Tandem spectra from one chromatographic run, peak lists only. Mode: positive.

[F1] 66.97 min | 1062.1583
productMz: [254.284, 268.300, 272.295, 282.316, 286.310, 296.331, 300.326, 506.566, 520.582, 524.577, 538.592]
relInt: [1, 10, 1, 9, 1, 16, 2, 5, 5, 97, 100]

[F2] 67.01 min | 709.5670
productMz: [541.380, 597.443, 653.505, 709.568]
relInt: [2, 34, 100, 12]

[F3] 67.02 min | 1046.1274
productMz: [106.909, 171.190, 220.958, 223.902, 318.320, 344.265, 361.739, 389.389, 412.133, 431.306, 442.914, 459.335, 485.364, 487.365, 496.545, 522.559, 524.572, 546.245, 550.591, 579.755, 615.553, 933.667]
relInt: [3, 3, 2, 3, 4, 2, 2, 3, 2, 6, 2, 41, 4, 100, 21, 10, 9, 2, 19, 3, 3, 7]

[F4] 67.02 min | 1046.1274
productMz: [459.481, 461.463, 486.794, 487.500, 488.482, 496.711, 522.784, 524.828, 550.823, 603.787, 604.767, 706.935, 707.883, 763.859, 805.877, 933.893, 942.342, 986.008, 988.091, 1028.114, 1029.083, 1046.136]
relInt: [50, 4, 5, 100, 6, 17, 29, 14, 37, 5, 8, 5, 6, 4, 5, 5, 4, 13, 6, 40, 8, 84]

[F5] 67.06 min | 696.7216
productMz: [423.495, 436.654, 450.722, 452.693, 482.663, 496.697, 510.682, 524.776, 526.639, 538.717, 608.854, 622.857, 636.908, 639.764, 640.733, 650.860, 660.945, 661.899, 662.963, 677.869, 678.918, 679.839]
relInt: [2, 6, 4, 2, 13, 4, 3, 2, 3, 2, 2, 3, 5, 2, 5, 4, 3, 5, 5, 6, 100, 7]

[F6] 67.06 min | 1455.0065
productMz: [181.097, 256.957, 266.255, 274.969, 275.972, 276.974, 575.505, 576.505, 577.510, 578.511, 603.535, 604.540, 605.542, 606.537, 928.063, 1260.333, 1262.502, 1262.966, 1263.320, 1268.498, 1297.141, 1345.912]
relInt: [5, 15, 5, 100, 13, 24, 10, 20, 21, 9, 10, 15, 20, 14, 6, 6, 8, 9, 7, 17, 10, 5]

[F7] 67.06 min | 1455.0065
productMz: [575.818, 576.780, 577.794, 578.744, 579.775, 603.822, 604.868, 605.790, 606.831, 629.897, 849.781, 850.742, 851.841, 852.781, 853.753, 861.780, 877.757, 878.796, 879.821, 880.817, 881.774, 1438.808]
relInt: [21, 20, 21, 8, 3, 17, 21, 30, 6, 4, 24, 53, 76, 65, 16, 3, 29, 59, 100, 69, 16, 7]

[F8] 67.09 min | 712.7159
productMz: [439.661, 441.651, 467.689, 468.668, 469.699, 557.869, 580.867, 581.931, 595.906, 607.877, 611.936, 653.039, 653.932, 654.900, 655.765, 656.830, 676.972, 677.931, 680.931, 693.943, 694.948, 695.924]
relInt: [10, 13, 14, 10, 8, 7, 59, 63, 9, 7, 14, 9, 76, 84, 35, 62, 7, 8, 7, 75, 100, 16]

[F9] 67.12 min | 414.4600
productMz: [100.112, 269.303, 282.315, 283.319, 284.324, 285.334, 286.338, 300.326, 301.329, 302.332, 369.429, 370.431, 414.458]
relInt: [2, 1, 27, 67, 26, 31, 10, 37, 100, 35, 4, 2, 59]

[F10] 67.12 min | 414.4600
productMz: [269.470, 282.517, 283.513, 284.489, 285.514, 286.488, 300.506, 301.511, 302.479, 369.609]
relInt: [1, 33, 99, 67, 37, 3, 40, 100, 10, 9]

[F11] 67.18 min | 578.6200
productMz: [123.126, 151.178, 239.291, 321.390, 480.667, 503.701, 518.721, 519.729, 520.744, 521.636, 522.628, 535.720, 536.720, 541.762, 542.760, 543.743, 545.805, 546.739, 548.825, 559.784, 560.757, 561.718]
relInt: [4, 4, 8, 4, 57, 5, 4, 6, 9, 10, 7, 8, 5, 5, 7, 9, 4, 3, 4, 38, 100, 25]

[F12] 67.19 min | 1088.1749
productMz: [268.301, 282.315, 294.315, 296.331, 300.326, 501.382, 520.581, 524.576, 532.581, 538.591, 550.591, 564.607]
relInt: [1, 10, 10, 20, 2, 1, 5, 6, 6, 99, 100, 6]

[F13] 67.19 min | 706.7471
productMz: [95.086, 97.101, 109.101, 111.117, 121.101, 123.117, 125.000, 137.132, 184.073, 185.077, 262.216, 282.315, 352.364, 356.387, 368.391, 370.368, 385.236, 398.398, 646.695, 687.673, 688.691, 706.745]
relInt: [4, 3, 4, 2, 2, 4, 2, 1, 100, 1, 2, 1, 2, 4, 1, 2, 2, 4, 1, 1, 3, 56]

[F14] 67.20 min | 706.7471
productMz: [184.132, 580.613, 594.615, 632.833, 644.001, 645.998, 647.005, 648.876, 649.845, 650.895, 659.002, 659.970, 660.987, 661.995, 670.935, 672.006, 672.997, 675.005, 678.981, 687.933, 688.932, 689.917]
relInt: [17, 4, 2, 3, 4, 3, 5, 37, 4, 5, 2, 3, 5, 3, 7, 4, 4, 3, 3, 41, 100, 34]

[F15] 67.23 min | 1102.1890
productMz: [96.969, 153.936, 202.951, 249.006, 296.330, 430.992, 473.347, 501.381, 508.842, 538.593, 550.592, 552.607, 564.610, 578.613, 644.760, 946.766, 960.222]
relInt: [2, 3, 3, 3, 6, 3, 7, 9, 3, 16, 100, 94, 13, 4, 3, 3, 4]

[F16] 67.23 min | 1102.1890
productMz: [473.524, 515.600, 517.690, 524.747, 532.891, 538.770, 543.694, 550.785, 551.889, 552.823, 553.774, 564.799, 578.864, 835.952, 1084.224, 1102.198]
relInt: [2, 2, 2, 2, 2, 13, 1, 100, 6, 97, 2, 18, 5, 2, 5, 4]

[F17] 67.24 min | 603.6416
productMz: [135.120, 137.134, 149.173, 247.311, 249.249, 266.325, 321.397, 323.394, 351.433, 393.473, 491.683, 519.691, 529.671, 543.649, 545.697, 546.804, 547.681, 561.806, 567.827, 584.798, 585.784, 586.842]
relInt: [7, 4, 5, 19, 3, 5, 24, 5, 4, 3, 4, 6, 16, 5, 7, 4, 10, 8, 9, 9, 100, 10]

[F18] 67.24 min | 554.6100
productMz: [268.301, 269.304, 282.316, 283.320, 296.332, 297.335, 298.339, 300.327, 301.330, 302.333, 325.366, 535.602, 536.606, 554.615]
relInt: [1, 2, 3, 3, 66, 88, 13, 9, 11, 2, 2, 35, 12, 100]

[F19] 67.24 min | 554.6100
productMz: [297.678, 535.990, 537.030]
relInt: [33, 100, 5]

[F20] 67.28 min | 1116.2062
productMz: [117.894, 120.082, 155.194, 167.074, 171.844, 328.155, 335.028, 440.135, 487.364, 552.607, 564.607, 588.440]
relInt: [3, 3, 4, 4, 3, 3, 3, 4, 16, 97, 100, 4]

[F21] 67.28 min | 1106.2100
productMz: [296.331, 297.335, 552.608, 553.611, 554.614]
relInt: [5, 3, 50, 100, 51]

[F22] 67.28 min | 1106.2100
productMz: [552.956, 553.843, 554.731, 555.667]
relInt: [51, 100, 47, 3]

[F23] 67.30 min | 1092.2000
productMz: [282.316, 283.319, 296.331, 297.334, 521.585, 535.602, 538.592, 539.596, 540.599, 552.608, 553.611, 554.614]
relInt: [2, 2, 6, 5, 2, 2, 51, 96, 47, 49, 100, 51]

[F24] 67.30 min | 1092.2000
productMz: [538.865, 539.790, 540.735, 541.522, 552.864, 553.795, 554.745, 555.489]
relInt: [76, 93, 23, 1, 75, 100, 27, 2]

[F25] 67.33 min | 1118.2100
productMz: [101.014, 108.913, 111.056, 203.228, 265.270, 296.332, 355.951, 448.333, 524.567, 552.607, 553.611, 554.611, 558.864, 564.607, 565.612, 566.626, 612.631, 636.928, 692.234, 692.269, 1055.107]
relInt: [5, 6, 6, 7, 7, 9, 7, 7, 8, 100, 37, 9, 6, 9, 28, 29, 6, 7, 5, 5, 7]

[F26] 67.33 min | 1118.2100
productMz: [487.583, 505.476, 538.734, 552.779, 553.773, 554.796, 557.659, 564.802, 565.802, 566.767, 567.716, 580.808, 1086.193, 1118.196]
relInt: [1, 2, 2, 100, 26, 13, 2, 11, 22, 75, 2, 3, 5, 2]

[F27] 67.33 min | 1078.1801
productMz: [268.299, 269.303, 296.332, 297.335, 524.577, 525.580, 526.584, 535.601, 538.592, 539.596, 540.594, 552.608, 553.611, 554.615]
relInt: [2, 1, 5, 4, 53, 94, 44, 2, 1, 3, 1, 49, 100, 53]

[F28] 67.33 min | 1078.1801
productMz: [524.803, 525.764, 526.744, 538.859, 539.805, 540.770, 552.822, 553.782, 554.773, 555.770, 1060.183]
relInt: [64, 86, 29, 1, 3, 1, 63, 100, 37, 1, 3]

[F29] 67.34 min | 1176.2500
productMz: [552.815, 553.798, 554.779, 622.870, 623.879, 624.857, 625.681]
relInt: [23, 17, 9, 46, 100, 79, 3]

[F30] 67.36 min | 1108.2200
productMz: [106.911, 230.917, 233.256, 240.794, 258.264, 296.331, 297.334, 400.660, 443.130, 450.491, 456.858, 474.895, 552.607, 553.611, 554.614, 555.617, 556.620, 575.704, 763.703, 1079.826]
relInt: [2, 1, 1, 1, 1, 2, 5, 2, 2, 2, 1, 2, 20, 72, 100, 69, 15, 1, 1, 2]

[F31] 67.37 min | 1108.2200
productMz: [552.844, 553.808, 554.824, 555.810, 556.816]
relInt: [16, 67, 100, 66, 16]

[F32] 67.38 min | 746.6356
productMz: [184.150, 552.824, 553.765, 605.844, 687.012, 690.916, 728.073, 729.086, 730.018]
relInt: [6, 100, 4, 13, 1, 1, 3, 12, 1]

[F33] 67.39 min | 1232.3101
productMz: [142.037, 181.099, 255.791, 266.767, 296.331, 321.021, 321.779, 352.392, 368.389, 388.833, 447.848, 452.651, 497.299, 534.590, 535.191, 552.607, 610.573, 662.716, 679.713, 680.727]
relInt: [3, 3, 3, 3, 14, 3, 3, 11, 7, 3, 2, 3, 3, 7, 3, 64, 3, 14, 5, 100]

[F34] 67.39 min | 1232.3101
productMz: [552.785, 648.920, 678.960, 679.951, 680.953, 681.880]
relInt: [18, 1, 9, 22, 100, 2]

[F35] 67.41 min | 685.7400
productMz: [132.138, 133.141, 552.606, 553.611, 554.614]
relInt: [18, 7, 6, 39, 100]

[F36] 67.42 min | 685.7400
productMz: [552.830, 553.838, 554.804, 555.470, 667.939]
relInt: [10, 50, 100, 5, 2]

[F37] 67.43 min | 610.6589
productMz: [149.045, 221.084, 239.095, 270.279, 281.052, 282.315, 285.010, 296.331, 297.336, 298.310, 299.061, 300.327, 326.343, 353.394, 354.373, 355.069, 415.037, 419.000, 581.640, 582.646, 591.679, 592.632]
relInt: [17, 25, 10, 13, 11, 7, 24, 7, 7, 20, 16, 8, 20, 7, 15, 100, 7, 7, 12, 14, 7, 18]

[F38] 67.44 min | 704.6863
productMz: [184.062, 364.435, 365.452, 392.479, 420.712, 522.847, 563.862, 616.891, 630.894, 643.813, 644.855, 645.850, 646.966, 647.827, 648.854, 659.900, 669.015, 672.037, 672.941, 685.979, 686.921, 687.882]
relInt: [5, 2, 3, 2, 2, 3, 2, 2, 2, 2, 4, 2, 4, 5, 6, 2, 5, 2, 2, 15, 100, 6]

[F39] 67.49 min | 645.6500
productMz: [337.406, 449.661, 477.655, 501.701, 505.680, 519.706, 529.738, 533.824, 543.799, 547.771, 561.791, 571.902, 575.784, 585.803, 587.841, 589.840, 599.975, 603.925, 609.862, 626.839, 627.891, 628.798]
relInt: [6, 7, 10, 3, 12, 11, 5, 8, 5, 7, 11, 3, 7, 4, 6, 8, 4, 3, 10, 6, 100, 5]

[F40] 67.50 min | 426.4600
productMz: [97.101, 188.201, 240.269, 254.284, 255.292, 256.300, 272.295, 382.441]
relInt: [1, 2, 2, 67, 26, 39, 100, 4]

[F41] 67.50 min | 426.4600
productMz: [215.240, 240.272, 257.045, 273.309, 274.133, 329.017, 336.383, 339.692, 368.451, 383.299, 384.005, 390.464, 392.457, 408.437, 409.416]
relInt: [5, 52, 100, 88, 9, 5, 6, 11, 5, 6, 4, 5, 6, 96, 43]

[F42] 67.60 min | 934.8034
productMz: [552.914, 577.857, 579.806, 601.734, 603.844, 605.874, 615.747, 617.841, 633.798, 651.873, 652.864, 661.891, 793.981, 875.102, 877.087, 878.994, 882.058, 884.015, 900.039, 916.159, 917.098, 918.088]
relInt: [18, 16, 11, 14, 13, 22, 22, 16, 16, 13, 13, 11, 11, 13, 14, 15, 33, 88, 71, 35, 100, 20]

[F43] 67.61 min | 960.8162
productMz: [577.800, 603.882, 605.925, 615.768, 641.860, 643.842, 661.863, 783.942, 812.077, 898.106, 900.274, 901.282, 903.244, 908.124, 910.070, 925.466, 926.202, 927.122, 928.084, 942.282, 943.173, 944.066]
relInt: [31, 5, 12, 7, 7, 9, 6, 5, 5, 12, 7, 9, 6, 25, 70, 27, 69, 8, 5, 20, 63, 100]

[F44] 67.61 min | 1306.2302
productMz: [553.078, 553.878, 581.639, 694.752, 695.940, 701.780, 719.733, 729.834, 745.713, 747.629, 753.073, 753.855, 754.785, 758.408, 812.132, 855.914, 921.911, 944.041, 968.069, 1119.147, 1248.388, 1288.485]
relInt: [20, 35, 18, 28, 43, 24, 28, 25, 19, 18, 18, 18, 22, 25, 21, 23, 24, 19, 23, 19, 24, 100]

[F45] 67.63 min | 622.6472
productMz: [95.085, 97.101, 109.101, 111.117, 123.117, 125.133, 267.268, 270.315, 282.314, 295.299, 298.310, 298.347, 300.326, 310.310, 323.331, 326.378, 354.371, 356.388, 366.376, 450.505, 604.638, 622.641]
relInt: [2, 4, 3, 2, 1, 1, 100, 21, 2, 5, 2, 1, 5, 4, 85, 24, 1, 5, 2, 1, 44, 82]

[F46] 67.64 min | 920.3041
productMz: [146.982, 149.045, 167.055, 207.032, 209.012, 221.084, 225.043, 227.022, 239.095, 281.051, 285.009, 295.103, 299.061, 313.113, 341.018, 355.070, 359.030, 369.122, 552.608, 637.487, 715.658, 737.637]
relInt: [5, 65, 26, 3, 5, 100, 96, 5, 65, 29, 5, 28, 55, 5, 2, 13, 5, 7, 3, 1, 2, 3]

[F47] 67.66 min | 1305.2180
productMz: [552.781, 553.743, 558.497, 573.772, 694.459, 701.780, 717.867, 727.707, 744.861, 753.070, 754.043, 1002.576, 1116.273, 1141.910, 1192.449, 1220.308, 1245.269, 1262.786, 1269.243, 1273.284, 1286.658, 1287.367]
relInt: [88, 46, 21, 21, 60, 42, 20, 20, 22, 100, 80, 21, 22, 22, 20, 20, 38, 23, 40, 77, 25, 92]

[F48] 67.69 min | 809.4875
productMz: [340.240, 341.052, 347.791, 418.489, 433.339, 452.699, 503.684, 534.701, 685.940, 749.646, 750.706, 751.852, 753.914, 763.865, 766.018, 772.999, 774.121, 781.992, 790.003, 790.904, 791.962, 792.760]
relInt: [76, 6, 5, 10, 5, 5, 5, 5, 8, 25, 19, 6, 34, 5, 7, 5, 7, 6, 9, 31, 79, 100]

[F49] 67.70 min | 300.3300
productMz: [57.070, 87.009, 158.856, 169.082, 172.013, 207.816, 272.299, 283.687]
relInt: [4, 5, 6, 3, 2, 4, 6, 100]

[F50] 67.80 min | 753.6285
productMz: [585.443, 641.505, 696.549, 697.568, 753.631]
relInt: [8, 100, 2, 51, 14]

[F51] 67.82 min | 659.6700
productMz: [95.086, 97.101, 109.101, 111.117, 113.060, 121.101, 123.117, 125.132, 135.117, 137.096, 137.132, 149.132, 151.112, 151.148, 155.107, 179.179, 183.138, 193.195, 197.153, 211.169, 641.662, 659.676]
relInt: [26, 24, 37, 22, 16, 10, 37, 13, 6, 9, 22, 9, 7, 16, 20, 6, 7, 6, 6, 6, 18, 100]

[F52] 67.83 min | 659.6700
productMz: [281.302, 449.548, 477.678, 505.699, 519.720, 533.721, 543.806, 547.770, 561.771, 571.737, 575.760, 585.859, 589.912, 599.834, 601.803, 603.791, 613.848, 617.945, 623.857, 641.016, 641.885, 642.884]
relInt: [5, 6, 6, 4, 4, 6, 4, 4, 4, 5, 5, 4, 4, 5, 9, 10, 4, 4, 11, 11, 100, 7]

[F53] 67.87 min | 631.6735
productMz: [337.406, 347.374, 463.695, 491.692, 501.708, 505.670, 518.756, 519.605, 547.754, 555.693, 557.739, 571.574, 573.810, 575.775, 585.814, 587.900, 589.935, 595.808, 599.817, 603.749, 613.776, 614.635]
relInt: [4, 2, 2, 3, 2, 3, 4, 6, 3, 2, 4, 4, 5, 5, 3, 2, 2, 7, 2, 5, 100, 7]

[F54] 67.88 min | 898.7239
productMz: [184.197, 476.576, 477.521, 502.656, 613.766, 614.789, 641.713, 713.906, 764.964, 765.897, 785.908, 787.026, 822.317, 823.087, 838.264, 839.167, 840.226, 841.063, 853.182, 880.125, 881.100, 882.031]
relInt: [100, 66, 15, 11, 35, 25, 7, 16, 11, 9, 28, 12, 7, 7, 9, 11, 8, 12, 7, 47, 67, 12]

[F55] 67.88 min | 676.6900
productMz: [352.436, 548.833, 603.067, 616.938, 617.884, 618.913, 619.916, 620.841, 623.781, 630.940, 632.021, 634.889, 640.926, 641.882, 643.731, 645.004, 647.005, 649.031, 657.975, 658.924, 659.904, 661.022]
relInt: [4, 2, 2, 5, 2, 9, 5, 19, 4, 6, 5, 3, 4, 19, 5, 10, 3, 11, 8, 100, 91, 2]

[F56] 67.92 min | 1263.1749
productMz: [552.859, 553.924, 574.791, 603.830, 605.554, 653.788, 658.789, 661.768, 675.767, 677.742, 703.739, 710.698, 712.989, 726.973, 901.810, 1067.423, 1152.365, 1205.436, 1218.500, 1232.480, 1246.409, 1254.960]
relInt: [71, 41, 19, 15, 35, 19, 15, 14, 13, 21, 14, 20, 71, 13, 13, 14, 17, 15, 15, 13, 100, 16]

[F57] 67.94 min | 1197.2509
productMz: [577.790, 584.552, 592.692, 594.631, 610.659, 611.871, 612.772, 620.632, 624.668, 635.767, 636.659, 735.899, 760.495, 888.825, 930.847, 969.144, 1085.426, 1137.489, 1138.274, 1139.543, 1179.122, 1182.269]
relInt: [21, 22, 17, 22, 100, 38, 45, 17, 17, 22, 73, 18, 18, 17, 18, 19, 27, 28, 26, 26, 95, 17]

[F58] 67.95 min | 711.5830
productMz: [543.396, 580.639, 599.459, 655.521, 711.587]
relInt: [11, 2, 100, 34, 4]

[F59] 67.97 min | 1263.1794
productMz: [552.888, 561.804, 577.852, 649.717, 654.788, 658.818, 659.912, 660.690, 676.833, 685.758, 686.618, 709.919, 710.963, 712.051, 854.857, 976.857, 1151.415, 1203.224, 1219.422, 1229.619, 1244.773, 1245.420]
relInt: [24, 10, 10, 11, 11, 13, 14, 20, 19, 10, 19, 28, 24, 28, 11, 10, 10, 17, 9, 17, 10, 100]

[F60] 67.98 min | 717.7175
productMz: [195.236, 391.482, 573.832, 576.695, 613.915, 629.957, 643.927, 657.896, 658.945, 659.845, 660.949, 661.839, 669.951, 671.937, 673.115, 675.894, 681.934, 685.857, 687.913, 698.923, 699.924, 700.898]
relInt: [2, 3, 3, 8, 2, 3, 5, 5, 2, 5, 17, 30, 3, 16, 2, 2, 8, 4, 2, 25, 100, 8]

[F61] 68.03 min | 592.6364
productMz: [494.702, 562.823, 573.823, 574.819, 575.832]
relInt: [31, 27, 17, 100, 26]

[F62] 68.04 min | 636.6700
productMz: [380.439, 506.788, 510.869, 522.723, 523.771, 576.881, 577.888, 578.830, 580.771, 590.837, 591.894, 592.802, 593.827, 594.868, 600.786, 601.842, 602.846, 606.822, 608.928, 617.931, 618.847, 619.805]
relInt: [3, 3, 2, 11, 16, 4, 2, 16, 5, 89, 2, 6, 14, 7, 2, 8, 3, 6, 4, 12, 100, 24]

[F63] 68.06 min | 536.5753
productMz: [296.331, 297.335, 536.570]
relInt: [4, 5, 100]

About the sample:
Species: Homo sapiens
MS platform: LTQ Orbitrap Velos
Treatment: mock infection
Material: primary human airway epithelial cells
Method: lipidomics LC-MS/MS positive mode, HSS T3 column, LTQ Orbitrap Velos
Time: 24 h
Project: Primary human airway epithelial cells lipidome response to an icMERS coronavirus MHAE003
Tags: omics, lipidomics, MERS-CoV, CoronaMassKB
